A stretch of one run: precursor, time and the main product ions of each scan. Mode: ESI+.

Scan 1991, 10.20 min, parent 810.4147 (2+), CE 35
737.0685:100 736.4105:98 680.5612:47 679.8505:46 802.0778:44 1164.5345:34 722.6914:24 1165.5330:19 787.9646:19 788.6142:14 1065.4299:14 665.8881:13 666.5716:12 1221.4905:11

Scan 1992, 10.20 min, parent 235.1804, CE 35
86.0603:100 87.0913:53 166.1479:48 151.0628:6 218.1217:4

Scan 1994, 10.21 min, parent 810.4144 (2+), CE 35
736.5782:100 680.5856:31 679.8078:28 737.5213:20 1164.4158:19 788.0806:16 666.1208:15 801.8768:14 1165.4602:11 1065.4373:8 723.1114:7 722.3840:7 1221.5967:6 793.1992:6

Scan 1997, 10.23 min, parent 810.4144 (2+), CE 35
736.5841:100 680.0571:54 801.7906:31 737.5247:24 1164.4169:22 788.1466:18 666.0805:13 722.6491:12 1165.4955:11 681.0536:11 1065.3804:9 1221.5129:8 793.6862:6 802.5311:6

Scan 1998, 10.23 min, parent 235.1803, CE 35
86.0930:100 87.1048:47 166.0914:42 151.0489:5

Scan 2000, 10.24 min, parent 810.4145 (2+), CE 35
736.5909:100 680.5563:30 679.8076:27 737.6471:22 1164.5374:18 666.0956:15 722.7086:15 788.0483:15 801.7072:13 1165.4839:9 1065.4341:7 1221.4377:7 727.9193:5 1222.5417:5

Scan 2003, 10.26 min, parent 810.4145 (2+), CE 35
736.5972:100 679.8984:29 680.5998:27 801.7773:23 788.1271:19 737.4134:18 1164.4863:17 722.7042:13 1165.5618:12 666.5486:9 1065.4539:8 1221.4980:8 665.8786:8 738.0715:6

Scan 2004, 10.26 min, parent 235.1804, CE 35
86.0878:100 87.0668:42 166.0828:39 151.0378:5

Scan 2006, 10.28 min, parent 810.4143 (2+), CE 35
736.6089:100 680.6566:29 679.8511:29 1164.4619:18 801.8304:15 737.5932:15 1165.4932:11 723.0646:10 788.5307:9 666.5536:8 1065.4419:8 787.7764:8 1221.5010:8 665.7693:6

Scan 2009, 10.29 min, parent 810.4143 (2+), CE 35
737.0109:100 736.3547:73 680.5893:43 679.9072:43 801.7896:37 1164.5283:26 1165.5443:17 788.5817:14 787.8187:13 723.0840:12 665.8382:12 1065.4087:12 1221.4885:11 666.6385:10

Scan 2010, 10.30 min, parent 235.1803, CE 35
86.0596:100 87.0930:53 166.0667:49 151.1486:7

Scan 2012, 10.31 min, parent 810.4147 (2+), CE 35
736.3754:100 680.0389:78 737.0698:76 1164.4663:29 788.0829:24 666.1170:19 722.6880:19 1165.5105:18 802.1310:17 681.0302:15 1221.5776:14 1065.3129:11 793.5646:8 1222.5715:7

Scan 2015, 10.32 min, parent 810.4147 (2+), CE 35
736.6230:100 680.0513:44 801.8275:31 737.6141:18 788.1340:17 1164.4393:17 666.1353:13 1165.5201:13 681.0864:12 722.9930:11 1221.5767:8 1065.4652:7 722.3648:7 802.6078:6

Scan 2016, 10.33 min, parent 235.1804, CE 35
86.0516:100 87.0654:59 166.0535:47 151.1563:5 218.0570:5

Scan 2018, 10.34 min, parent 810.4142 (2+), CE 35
736.3650:100 737.0665:90 680.0704:75 1164.4862:31 788.0820:28 801.8729:25 722.6407:20 666.1432:20 1165.4728:20 681.0764:19 1221.5109:15 1065.4244:14 1222.5699:11 793.0705:10

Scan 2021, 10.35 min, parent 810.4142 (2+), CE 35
736.6132:100 680.4859:26 679.7921:24 801.7677:24 737.5506:22 1164.5232:19 788.1035:16 1165.5012:12 722.6293:11 1065.4734:10 1221.3472:9 666.6689:8 665.8206:8 802.5150:7

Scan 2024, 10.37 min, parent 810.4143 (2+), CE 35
736.6055:100 680.0998:54 1164.5170:20 722.6887:16 737.4236:15 1165.5332:12 801.7513:12 787.8742:10 681.1415:10 788.5864:8 1065.3981:8 1221.4751:7 666.5417:7 665.7914:7

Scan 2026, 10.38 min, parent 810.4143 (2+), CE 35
736.6019:100 680.0434:45 801.8212:26 1164.4126:20 737.5582:19 788.1448:15 1165.4994:13 722.6100:12 666.0637:12 681.0788:11 1221.5469:8 1065.4587:8 802.5219:6 793.6255:5

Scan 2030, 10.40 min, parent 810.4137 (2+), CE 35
736.5890:100 680.4680:33 679.8544:29 1164.4590:18 737.5961:16 666.0891:14 801.7563:14 1165.5461:11 788.5364:10 723.1078:9 787.7994:8 1221.4915:8 1065.4541:7 722.4226:7

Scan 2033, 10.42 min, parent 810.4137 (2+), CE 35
737.0847:100 736.3767:98 680.0540:74 801.9979:55 1164.4563:34 788.1249:29 1165.5220:22 666.0799:22 681.0248:18 1065.4570:14 723.1312:14 1221.5073:12 722.3644:11 738.0633:10

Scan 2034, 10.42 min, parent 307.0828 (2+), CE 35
355.0393:100 130.0329:78 298.5888:71 484.0624:52 275.5492:38 269.6396:27 242.6978:23 538.1132:13 409.1312:11 381.0022:6 260.8138:3

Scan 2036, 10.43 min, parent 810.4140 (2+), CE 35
736.3460:100 737.0642:98 680.0576:82 1164.4696:33 801.9255:25 1165.4760:25 681.0375:19 723.1165:15 666.5446:15 788.5529:14 1221.5234:13 665.7760:13 787.7912:13 1065.4226:13

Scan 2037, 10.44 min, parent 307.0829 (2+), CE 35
355.0785:100 130.0445:88 298.5540:68 484.1136:49 275.7238:46 242.7453:32 269.6992:29 299.3320:24 409.0841:15 538.1033:14 356.1546:13 243.9711:11 279.9921:10 485.1472:9

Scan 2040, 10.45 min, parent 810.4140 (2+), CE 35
737.0934:100 736.4905:63 680.5339:59 802.4931:47 679.9186:34 801.7983:33 1165.5217:24 1164.5270:24 666.5692:16 722.9683:15 788.5099:15 1222.5961:13 1065.4219:10 1221.4714:10

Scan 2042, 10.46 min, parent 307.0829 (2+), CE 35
355.0357:100 130.0321:95 298.6819:92 484.0662:50 275.7109:37 269.7349:31 242.7869:24 409.1234:15 538.1006:14 356.0468:13 357.1170:11 485.1069:10 299.6459:9 380.9580:8

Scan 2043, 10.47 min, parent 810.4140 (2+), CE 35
736.5819:100 679.8539:32 680.5532:26 737.4843:23 1164.4534:18 722.6364:14 801.7230:11 1165.4565:11 788.5903:9 665.8442:8 1065.4243:8 787.8694:8 1221.4216:7 666.5670:6

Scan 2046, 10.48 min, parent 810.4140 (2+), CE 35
736.6558:100 680.1173:58 801.8189:38 802.5527:31 737.4566:24 1164.4530:18 1165.4493:17 666.1102:16 788.1841:16 680.9752:12 1065.3948:9 1222.5389:9 723.0993:8 722.4981:8

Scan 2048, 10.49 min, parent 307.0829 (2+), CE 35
355.0607:100 130.0455:94 298.5731:75 484.0877:51 275.7199:42 269.7249:34 299.3315:25 242.5554:20 356.0662:15 409.0110:14 538.1490:12 357.1597:9 485.1122:9 243.2593:8

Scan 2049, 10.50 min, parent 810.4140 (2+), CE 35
737.0705:100 736.3500:99 679.8423:50 680.5624:42 1164.3964:32 788.0953:25 722.6202:22 1165.4460:20 802.0172:18 665.8500:15 666.6375:14 1065.4403:12 1221.5027:10 1222.5515:10

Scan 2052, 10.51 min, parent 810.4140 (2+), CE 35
737.0668:100 680.1303:92 736.4138:84 802.2320:81 1164.4606:31 666.1614:25 1165.5016:22 801.5681:21 788.6503:18 681.0550:16 723.1102:15 1065.4780:14 1221.4974:12 722.3930:12

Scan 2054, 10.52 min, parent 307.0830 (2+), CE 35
130.0297:100 355.0619:97 298.6600:79 484.0613:53 275.7195:45 242.7456:35 269.7666:33 356.1040:17 538.0842:13 409.0627:12 485.1252:11 357.1259:9 243.9146:7 299.6787:7

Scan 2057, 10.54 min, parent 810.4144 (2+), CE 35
736.7230:100 802.1014:58 680.1116:52 737.4935:21 1165.5000:17 666.1942:16 1164.5435:15 722.7977:14 788.2387:13 680.9877:13 1066.4862:8 1221.4611:7 1222.5652:7 1065.4644:6

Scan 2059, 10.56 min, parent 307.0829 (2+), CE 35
355.0637:100 130.0110:87 298.5987:63 484.1118:47 275.6887:46 242.7562:31 269.6677:27 299.3651:22 409.0391:15 356.0497:13 538.1805:12 485.1488:10 357.1031:10 381.0633:7

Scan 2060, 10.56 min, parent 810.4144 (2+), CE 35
736.5692:100 680.0809:51 1164.4958:18 737.3960:15 1165.5205:12 801.7275:12 723.0682:10 681.1212:8 787.8687:8 1065.3794:7 1221.5610:7 665.8056:7 793.1848:7 666.4772:7

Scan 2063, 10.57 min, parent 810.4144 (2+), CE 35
737.0159:100 736.3263:50 680.5314:48 801.8166:44 679.8085:36 802.5298:36 1164.4847:23 1165.4956:20 722.6762:19 666.1241:17 788.1719:17 1066.5121:9 1065.3423:9 1222.5159:9

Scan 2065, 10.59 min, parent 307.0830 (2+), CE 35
355.0584:100 130.0460:88 298.6928:79 484.0762:48 242.7700:31 275.6166:30 269.7184:30 409.0542:14 276.4025:14 356.1765:14 538.1279:12 485.1492:9 381.0551:8 299.6698:7

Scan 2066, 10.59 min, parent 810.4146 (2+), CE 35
736.3395:100 737.0676:85 680.0587:75 1164.4548:33 801.7669:23 788.0881:22 722.5810:19 1165.4875:17 1065.4261:14 680.8932:12 1221.5206:11 665.8836:10 1222.5249:9 666.5381:9

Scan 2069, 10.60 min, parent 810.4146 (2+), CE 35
737.0680:100 802.1743:82 736.3737:57 680.5251:52 679.8688:33 1164.4285:27 666.1943:20 1165.5042:19 788.5461:18 723.0757:15 1222.4958:10 1066.4604:9 1065.4297:8 722.3467:8

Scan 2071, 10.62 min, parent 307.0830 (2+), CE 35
355.0472:100 130.0297:98 298.6928:97 484.1029:54 275.6992:49 269.5579:34 242.7868:32 409.1586:17 356.0497:16 538.1594:13 485.1223:12 357.1759:12 270.4129:10 243.9684:7

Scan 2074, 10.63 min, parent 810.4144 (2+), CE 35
737.0779:100 736.4196:78 801.8647:63 680.5877:52 679.9182:46 1164.4688:32 802.5876:29 788.1606:21 666.1320:21 1165.4746:19 723.0356:16 1065.4900:11 1221.4946:11 1222.5436:10

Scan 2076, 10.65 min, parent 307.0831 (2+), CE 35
355.0961:100 130.0307:92 298.6781:79 484.0944:51 275.7049:47 269.7044:32 242.7778:29 409.0105:13 356.1325:12 538.0974:12 357.0464:11 485.1060:10 299.7224:8 243.9558:6

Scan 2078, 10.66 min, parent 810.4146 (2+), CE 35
736.6104:100 679.8510:30 801.8378:25 680.5472:24 1164.4475:19 737.5925:18 722.6338:13 1165.5336:12 1065.4880:8 788.4478:8 666.6236:7 787.8326:7 1221.5150:7 665.8596:6

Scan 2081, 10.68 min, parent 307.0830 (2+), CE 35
355.0611:100 130.0566:92 298.7021:88 484.0694:50 275.6830:48 242.7435:34 269.6141:29 356.0941:14 538.2121:14 409.0664:12 243.9620:11 485.1523:11 270.4072:11 357.0674:10

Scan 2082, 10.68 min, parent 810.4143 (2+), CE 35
736.6170:100 680.4171:26 679.8134:26 1164.4110:19 737.6155:17 788.0966:16 666.0623:15 801.7827:13 1165.4869:10 723.0102:10 681.0800:9 1221.5077:7 1065.4084:7 793.1671:7

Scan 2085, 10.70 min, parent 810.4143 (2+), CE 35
737.0798:100 680.1048:69 736.3182:62 801.8771:48 802.5057:39 1164.4808:24 1165.5391:21 788.5026:19 666.1765:18 722.6983:18 681.0076:14 1065.4786:10 1221.4845:10 1066.5052:8

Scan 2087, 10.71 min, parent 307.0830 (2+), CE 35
355.1137:100 130.0526:89 298.5726:64 484.0768:48 275.7297:47 269.6665:30 242.7782:27 299.3394:24 244.0536:14 409.0471:12 485.0918:12 356.1040:11 538.1189:11 357.0622:11

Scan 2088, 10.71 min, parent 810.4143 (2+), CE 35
736.6320:100 680.0692:54 1164.4303:18 737.5798:16 788.1003:15 666.0658:14 801.7350:13 681.0920:12 1165.4957:11 1065.4695:8 1221.5476:7 722.3375:7 723.0107:7 793.2840:5

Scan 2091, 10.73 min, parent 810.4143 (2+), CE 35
737.0283:100 680.2273:60 802.4564:46 736.4175:25 1165.5063:24 788.4171:18 681.0384:18 801.7859:16 1164.4987:14 666.2502:14 723.1055:14 1222.4900:10 1066.3646:9 793.7277:9

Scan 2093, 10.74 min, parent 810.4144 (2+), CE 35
736.5685:100 680.0541:44 737.5499:23 1164.4427:17 801.7742:12 1165.4874:11 788.4876:10 666.0180:10 787.8445:9 723.0660:9 1065.4885:8 680.9112:7 793.1545:7 1221.6442:6

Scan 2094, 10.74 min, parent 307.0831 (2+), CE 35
355.0197:100 130.0045:86 298.6552:75 484.0998:48 275.7105:41 269.7114:38 242.7571:35 243.9933:16 409.0270:15 280.0463:15 538.1029:13 356.1239:12 357.1726:9 485.1512:9

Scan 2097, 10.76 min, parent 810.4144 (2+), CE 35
736.6594:100 680.5153:37 801.8061:34 679.8235:26 802.5322:24 1164.4789:19 737.5066:16 1165.5073:15 788.6915:15 666.0869:14 722.7180:14 1221.4614:9 1065.4735:7 787.8076:6

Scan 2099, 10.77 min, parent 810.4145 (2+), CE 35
736.7653:100 679.9070:31 680.5316:27 1164.5193:18 736.1552:13 802.0154:12 1165.4917:11 666.5671:9 787.7640:9 722.3428:9 723.1568:9 788.5292:8 1065.4951:8 1221.4878:7

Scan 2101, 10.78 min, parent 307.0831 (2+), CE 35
355.0884:100 130.0336:96 298.6869:87 484.0458:51 269.6980:40 275.7041:35 242.7728:31 244.0287:27 280.0920:23 266.0013:16 409.0950:15 356.1775:15 538.1235:14 299.6823:11

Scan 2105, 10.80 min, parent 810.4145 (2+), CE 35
736.3181:100 737.1360:93 680.0386:77 1164.4510:37 722.5623:30 802.0925:24 788.0024:24 666.0811:22 681.0560:20 1065.4268:17 1165.4961:14 1221.4457:13 793.1365:12 1222.5325:10

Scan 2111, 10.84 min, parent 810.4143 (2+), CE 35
737.0411:100 736.3146:77 680.0275:75 1164.4670:32 788.0406:25 722.6194:22 801.6942:19 1165.4724:17 666.0015:16 1065.3794:14 681.0108:14 1221.4996:13 793.6797:10 1222.4753:8

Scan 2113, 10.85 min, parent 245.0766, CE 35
113.0209:100

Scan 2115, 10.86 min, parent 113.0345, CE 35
70.0069:100 96.0923:99 94.9919:91 85.0873:89 71.0658:48 69.0899:19 101.0374:11 67.0525:9

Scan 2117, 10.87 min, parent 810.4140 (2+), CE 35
736.5945:100 680.0823:47 737.5753:18 1164.4469:16 801.7383:15 666.0643:14 722.6088:14 1165.5269:13 681.1126:11 787.8282:10 1221.5323:8 1065.4390:8 788.5850:8 1222.5797:5

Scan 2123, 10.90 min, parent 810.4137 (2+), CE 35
736.3974:100 737.0302:89 680.5012:52 679.8231:44 1164.5128:29 788.1077:29 666.1721:24 801.7134:22 1165.5281:17 723.1296:13 722.3462:13 1065.4550:13 1221.4861:10 1222.5676:10

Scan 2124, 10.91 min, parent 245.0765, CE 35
113.0137:100

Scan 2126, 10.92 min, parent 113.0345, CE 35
85.0105:100 70.0054:60 95.0403:60 96.0614:48 71.0918:27 90.8819:26 84.0063:15 69.0482:13 67.0341:8 68.0712:5 97.9359:4

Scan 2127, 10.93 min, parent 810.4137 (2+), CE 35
736.6914:100 680.0914:56 802.1498:54 1164.4470:18 1165.5632:17 737.4854:17 788.2123:14 666.1457:14 722.6826:13 681.0053:12 1221.5068:8 1066.4275:7 1065.4183:7 1222.4973:7

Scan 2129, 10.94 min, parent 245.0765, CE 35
227.1200:100 133.0322:34 226.0949:30 203.0609:17 199.1225:17 228.1066:16 115.0733:16 217.0519:11 147.0008:8 116.1130:7 113.8831:7 209.0936:7 215.9943:7 185.1008:7

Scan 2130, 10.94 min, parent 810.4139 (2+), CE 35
736.5945:100 680.0473:54 737.5728:18 1164.5200:17 801.7508:16 787.8175:12 1165.5328:12 722.6682:12 681.0419:12 788.5533:10 1221.5189:7 1065.4103:7 665.9022:7 666.5533:6

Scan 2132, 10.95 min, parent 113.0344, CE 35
85.0223:100 95.0150:63 70.0091:51 96.0796:44 70.9798:33 84.0760:10 67.0771:10 100.9685:9 69.0434:8 57.0641:5 72.0513:5 83.1172:4 102.8563:4

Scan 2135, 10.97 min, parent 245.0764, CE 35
113.0487:100

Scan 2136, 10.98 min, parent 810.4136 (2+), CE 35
737.1369:100 736.3525:100 680.0645:87 1164.5240:31 788.1645:26 801.7502:24 666.0934:23 681.1055:19 722.4116:18 1165.5433:18 1065.4060:16 1221.5594:15 793.4951:11 723.0361:11

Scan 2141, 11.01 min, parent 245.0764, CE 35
112.9930:100

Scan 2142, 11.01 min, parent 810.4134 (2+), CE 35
736.3463:100 680.0793:94 736.9504:64 1164.4463:33 737.5812:30 788.1021:28 801.8068:26 666.0918:22 1165.5161:21 722.6342:19 1065.4248:14 681.0893:14 1221.6445:13 793.5738:9

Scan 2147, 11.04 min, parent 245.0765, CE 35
113.0595:100

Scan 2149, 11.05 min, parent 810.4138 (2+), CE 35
736.5955:100 679.8439:33 680.5568:30 737.5325:24 1164.4443:20 788.1293:17 666.1313:14 722.6763:13 801.7609:12 1165.4990:11 1065.4443:9 1221.4827:8 793.1548:7 1222.5605:5

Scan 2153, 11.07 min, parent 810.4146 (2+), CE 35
736.5569:100 679.8033:31 680.4124:22 1164.3864:18 737.5590:18 788.0918:18 722.6458:13 801.7788:13 1165.4838:13 666.0420:9 681.0884:9 1221.5398:9 1065.4634:9 793.2604:8

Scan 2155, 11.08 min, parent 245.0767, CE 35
113.0645:100

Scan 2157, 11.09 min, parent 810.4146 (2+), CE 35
737.0201:100 680.1409:71 802.0491:65 736.3727:53 1164.4722:22 1165.5140:20 666.1787:20 788.1855:17 723.1206:13 681.0522:12 1065.4119:10 1222.5601:9 1221.4895:9 722.3942:9

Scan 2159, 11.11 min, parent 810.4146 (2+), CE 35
736.3389:100 737.1216:95 680.5389:51 679.8056:46 1164.4918:33 788.0687:24 666.1031:21 722.5929:21 801.7037:19 1165.4933:17 1065.4209:14 1221.4858:13 793.6277:13 1222.5958:8

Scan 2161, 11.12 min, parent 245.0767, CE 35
113.0496:100

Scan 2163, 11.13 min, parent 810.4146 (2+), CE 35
737.0833:100 680.1608:82 736.4665:60 802.5148:52 801.7998:36 1165.4512:25 1164.4398:24 666.1601:18 788.2143:18 723.1228:16 681.0255:16 1222.5085:15 722.4460:11 1066.4319:11

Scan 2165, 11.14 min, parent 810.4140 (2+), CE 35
736.5917:100 679.9133:36 680.5248:29 1164.4165:21 737.5690:18 788.0723:17 722.6782:14 1165.4708:11 802.0185:11 1221.5145:9 665.8566:8 793.1675:8 666.4849:8 1065.4624:7

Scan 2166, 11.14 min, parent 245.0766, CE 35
113.0347:100

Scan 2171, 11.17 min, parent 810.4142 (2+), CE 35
736.5605:100 680.0613:50 737.5225:21 1164.4902:17 722.6103:13 802.0667:12 666.0790:12 1165.5132:12 788.5649:10 1065.4746:9 787.8152:7 1221.4431:7 680.9028:6 793.1763:6

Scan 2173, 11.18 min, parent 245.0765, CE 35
113.0283:100

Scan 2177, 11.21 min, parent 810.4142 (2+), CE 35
736.5978:100 680.4703:29 679.8431:26 737.5295:20 1164.4879:19 801.8273:18 666.1454:14 1165.5289:13 722.5604:12 788.6005:10 787.7861:9 1065.4775:9 1221.4208:6 1066.4121:5

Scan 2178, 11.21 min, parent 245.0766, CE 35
113.0763:100

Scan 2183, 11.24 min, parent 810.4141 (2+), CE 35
736.5601:100 680.0825:51 1164.4670:17 737.5797:15 722.6158:14 788.0980:14 801.8439:12 1165.5065:12 681.0834:12 1065.4940:8 1221.5361:8 665.8960:7 666.5340:7 1222.5387:6

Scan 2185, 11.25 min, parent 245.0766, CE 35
113.0311:100

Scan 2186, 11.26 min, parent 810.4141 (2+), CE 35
736.6000:100 679.8737:32 802.0414:29 680.5693:27 737.5918:20 1164.5011:18 788.0338:13 722.5925:12 666.1149:9 1165.5356:9 1221.4695:8 793.2553:8 1065.4038:7 994.4614:6

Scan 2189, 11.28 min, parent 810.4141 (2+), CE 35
736.3813:100 737.0464:90 680.5811:52 679.7902:46 1164.4086:34 788.0950:28 801.8715:23 666.0373:20 1165.4910:20 1065.3691:12 722.3558:12 723.0012:11 1221.4944:10 793.5887:9

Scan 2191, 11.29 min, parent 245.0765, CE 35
113.0185:100

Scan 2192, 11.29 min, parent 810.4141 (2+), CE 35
736.6216:100 680.0317:47 802.2276:22 737.5397:18 1164.5007:16 666.0813:13 722.6588:12 1165.4971:11 681.0463:10 787.8455:10 801.5578:9 1065.4680:7 1221.4728:7 788.4700:7

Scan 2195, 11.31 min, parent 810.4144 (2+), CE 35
736.3166:100 737.0641:88 679.7525:51 680.5200:46 1164.4746:32 666.0714:25 722.6036:24 788.0287:22 801.9997:20 1165.4850:17 1221.5100:15 1065.4113:14 793.5807:11 1166.4854:9

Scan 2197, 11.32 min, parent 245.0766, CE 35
113.0535:100

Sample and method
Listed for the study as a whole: Jatropha curcas, blank sample
Mass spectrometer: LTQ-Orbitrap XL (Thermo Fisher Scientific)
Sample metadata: dev stage: stage 2; tissue: fruit; organism: Jatropha curcas; isolate: KDRI2022_SE15_JC0002
Dataset: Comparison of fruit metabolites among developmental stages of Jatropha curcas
